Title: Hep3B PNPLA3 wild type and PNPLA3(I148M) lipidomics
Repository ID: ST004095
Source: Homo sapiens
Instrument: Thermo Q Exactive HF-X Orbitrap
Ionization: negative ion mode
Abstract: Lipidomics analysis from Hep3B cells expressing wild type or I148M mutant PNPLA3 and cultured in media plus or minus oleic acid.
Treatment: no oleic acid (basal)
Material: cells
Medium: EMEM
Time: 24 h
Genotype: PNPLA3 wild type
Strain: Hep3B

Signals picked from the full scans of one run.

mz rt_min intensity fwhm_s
798.6063 10.38 4.3e6 16
746.6096 10.38 1.6e6 16
719.5868 10.38 5.5e5 13
830.4940 10.40 8.1e5 9
843.5930 10.40 5.4e5 13
799.6095 10.43 1.1e6 15
820.5140 10.43 9.2e5 9
747.6102 10.43 6.6e5 14
883.5346 10.44 4.4e6 7
554.4789 10.44 1.7e6 9
847.5342 10.44 7.1e5 10
622.4665 10.46 1.8e6 9
724.4929 10.46 1.0e6 7
760.5582 10.47 5.4e5 8
773.5342 10.49 1.3e7 14
797.6030 10.49 8.3e6 16
885.5495 10.49 4.4e6 11
700.4926 10.49 1.2e6 8
739.5108 10.49 7.3e5 13
906.6167 10.49 6.0e5 8
838.5613 10.50 1.6e6 16
789.5494 10.50 1.4e6 26
909.5507 10.50 1.0e6 10
753.5429 10.50 7.5e5 8
383.3531 10.50 4.7e5 8
763.5362 10.53 4.6e5 8
788.5460 10.55 3.0e6 27
777.6340 10.55 2.1e6 14
790.5514 10.55 4.6e5 25
774.5348 10.56 7.6e6 18
709.6469 10.56 2.0e6 15
784.5139 10.57 2.0e6 10
746.4983 10.57 6.2e5 11
726.6443 10.57 4.7e5 36
871.5346 10.59 4.6e6 5
750.5060 10.59 3.4e6 7
897.5501 10.60 1.4e6 7
747.5665 10.62 1.1e8 9
687.5438 10.62 7.0e6 9
1450.1328 10.62 2.2e6 7
